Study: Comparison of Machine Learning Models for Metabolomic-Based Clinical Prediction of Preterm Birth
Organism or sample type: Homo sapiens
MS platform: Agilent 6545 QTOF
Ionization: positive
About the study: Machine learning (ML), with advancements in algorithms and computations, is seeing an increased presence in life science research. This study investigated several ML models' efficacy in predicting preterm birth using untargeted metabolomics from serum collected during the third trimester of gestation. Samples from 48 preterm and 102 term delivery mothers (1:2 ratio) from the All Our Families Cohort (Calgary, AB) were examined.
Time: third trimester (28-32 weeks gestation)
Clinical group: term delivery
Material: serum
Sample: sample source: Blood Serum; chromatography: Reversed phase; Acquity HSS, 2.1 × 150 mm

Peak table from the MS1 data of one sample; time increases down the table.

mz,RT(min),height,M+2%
399.393,12.60,9.7e2,-
139.987,12.61,9.9e2,-
100.956,12.61,9.8e2,-
143.959,12.62,2.4e3,-
350.211,12.63,1.0e3,-
115.964,12.63,6.3e2,-
186.980,12.63,1.7e3,-
243.884,12.64,9.8e2,-
284.909,12.65,6.7e2,-
145.954,12.66,9.8e2,-
405.307,12.67,1.2e3,-
536.611,12.67,9.1e2,-
140.995,12.67,8.1e2,-
428.383,12.67,5.2e2,-
533.379,12.69,5.0e2,-
554.370,12.70,6.2e2,-
487.338,12.73,7.1e2,-
307.262,12.73,5.3e2,-
561.411,12.74,1.2e3,-
409.327,12.74,7.9e2,-
408.307,12.79,2.2e3,-
377.227,12.79,5.0e2,-
431.383,12.79,1.3e3,-
502.387,12.84,7.9e2,-
514.445,12.88,3.0e3,-
469.387,12.88,2.9e3,-
521.419,12.90,1.2e3,-
431.382,12.91,5.5e2,-
582.205,12.93,1.0e3,34
584.486,12.94,1.4e3,-
559.129,12.94,7.2e2,-
408.306,12.94,1.1e3,-
605.375,12.95,1.2e3,-
535.333,12.95,1.0e3,-
294.938,12.95,5.6e2,-
543.399,12.95,9.3e2,-
633.467,12.95,6.2e2,-
519.400,12.95,5.4e2,-
581.375,12.95,5.2e2,-
557.378,12.95,5.1e2,-
489.353,12.96,2.8e3,-
559.394,12.96,2.2e3,-
541.384,12.96,1.3e3,-
591.385,12.96,1.2e3,-
535.395,12.96,6.9e2,-
511.335,12.96,1.3e3,-
613.441,12.96,5.8e2,-
90.976,12.97,2.4e3,-
586.502,12.97,1.5e3,-
449.140,12.97,7.8e2,-
301.210,12.97,6.9e2,-
519.305,12.97,5.3e2,-
226.951,12.98,3.5e3,-
401.135,12.98,8.2e2,-
675.377,12.98,7.1e2,-
515.369,12.98,3.0e3,-
493.325,12.98,1.3e3,-
537.350,12.98,9.3e2,-
158.963,12.99,2.1e3,-
107.966,13.00,1.3e3,-
539.367,13.00,8.8e2,-
517.384,13.00,9.2e2,-
396.222,13.00,5.9e2,-
243.941,13.01,1.3e3,-
437.192,13.01,1.2e3,-
397.215,13.03,1.1e3,-
395.219,13.04,3.0e3,-
406.328,13.06,3.0e3,-
99.969,13.06,5.7e2,-
514.445,13.06,1.9e3,-
103.955,13.06,1.5e3,-
469.387,13.06,6.6e2,-
98.961,13.07,9.3e2,-
535.333,13.10,1.1e3,-
639.455,13.10,7.3e2,-
617.473,13.11,1.8e3,16
489.353,13.11,1.5e3,-
90.976,13.11,1.4e3,-
457.325,13.11,8.1e2,-
613.441,13.11,5.7e2,-
541.384,13.12,7.3e2,-
611.424,13.12,7.1e2,-
539.367,13.12,6.8e2,-
543.399,13.12,5.8e2,-
495.340,13.12,5.7e2,-
427.150,13.12,5.0e2,-
589.442,13.12,2.0e3,-
557.378,13.12,1.9e3,-
140.068,13.12,1.4e3,-
615.457,13.12,1.4e3,-
493.325,13.12,9.3e2,-
637.440,13.12,5.1e2,-
579.359,13.12,5.0e2,-
463.374,13.13,1.4e3,-
407.168,13.13,5.7e2,-
633.467,13.13,5.6e2,-
607.391,13.14,3.6e3,-
675.379,13.14,6.4e2,-
558.471,13.14,5.8e2,-
425.358,13.14,5.6e2,-
423.343,13.15,7.0e2,-
339.182,13.17,1.2e3,-
341.177,13.17,5.0e2,-
517.384,13.19,9.8e2,-
122.096,13.26,5.0e2,-
310.309,13.35,9.7e2,-
409.234,13.36,5.8e2,-
409.234,13.47,1.4e3,43
105.953,13.70,9.8e2,-
286.906,13.74,6.3e2,-
203.971,13.95,5.4e2,-
243.884,13.96,2.3e3,-
284.910,13.96,1.5e3,-
245.879,13.96,9.8e2,-
124.087,13.99,9.5e2,-
365.135,14.00,1.1e3,-
494.564,14.00,8.8e2,-
640.549,14.07,1.9e3,-
426.248,14.07,1.3e3,-
427.244,14.07,6.3e2,-
595.491,14.07,5.0e2,-
382.224,14.07,1.4e3,-
639.455,14.08,1.6e3,-
140.068,14.08,6.5e2,-
542.477,14.09,3.4e3,-
541.382,14.09,1.3e3,-
341.197,14.09,1.1e3,-
450.211,14.10,8.4e2,-
384.220,14.10,5.2e2,-
460.268,14.13,1.2e3,-
412.319,14.17,5.1e2,-
103.955,14.18,2.3e3,-
436.340,14.39,5.3e2,-
413.265,14.39,1.1e3,-
522.596,14.43,1.7e3,-
393.296,14.47,9.5e2,-
629.233,14.55,1.4e3,-
607.250,14.55,1.0e3,-
583.253,14.55,6.8e2,-
584.261,14.56,2.0e3,-
284.114,14.56,1.7e3,-
283.107,14.56,1.1e3,-
299.138,14.57,2.2e3,-
581.237,14.57,8.6e2,-
388.210,14.57,6.5e2,-
641.189,14.57,1.1e3,36
440.265,14.67,3.4e3,31
321.314,14.67,9.5e2,-
394.260,14.68,3.0e3,32
619.489,14.68,3.3e3,-
642.564,14.69,5.3e2,-
457.255,14.69,1.9e3,36
75.945,14.70,7.3e2,-
244.885,14.73,7.3e2,-
116.971,14.73,6.1e2,-
93.503,14.74,4.9e2,-
85.941,14.74,3.0e3,-
245.879,14.74,1.9e3,-
286.906,14.74,1.4e3,-
111.020,14.74,1.4e3,-
124.964,14.75,2.6e3,-
101.964,14.75,2.1e3,-
141.983,14.75,1.6e3,-
117.959,14.75,1.1e3,-
125.972,14.75,6.9e2,-
115.964,14.75,3.1e3,-
126.967,14.75,2.9e3,42
87.936,14.75,1.2e3,-
162.945,14.75,1.2e3,-
70.495,14.75,6.3e2,-
252.972,14.75,5.9e2,-
91.008,14.76,1.8e3,-
116.952,14.76,1.7e3,-
142.991,14.76,1.7e3,-
84.945,14.76,1.5e3,-
188.979,14.76,1.2e3,-
112.018,14.76,6.4e2,-
246.880,14.76,5.5e2,-
97.953,14.76,5.0e2,-
92.503,14.76,1.4e3,-
78.999,14.76,1.2e3,-
92.005,14.76,1.1e3,-
102.954,14.76,6.8e2,-
99.512,14.76,5.0e2,-
138.980,14.77,1.2e3,-
71.990,14.77,8.6e2,-
147.952,14.77,6.2e2,-
113.947,14.77,6.2e2,-
160.949,14.78,3.5e3,-
57.934,14.78,9.3e2,-
285.911,14.78,7.0e2,-
202.978,14.78,6.8e2,-
86.941,14.78,5.4e2,-
317.267,14.82,1.9e3,-
263.236,14.82,9.0e2,-
656.426,14.82,5.9e2,-
253.252,14.83,5.1e2,-
299.257,14.83,1.3e3,-
614.534,14.89,1.4e3,-
597.507,14.90,7.3e2,-
619.489,14.91,3.5e3,-
654.430,14.91,1.4e3,-
615.537,14.91,5.7e2,-
655.424,14.94,1.6e3,-
881.754,15.06,5.6e2,-
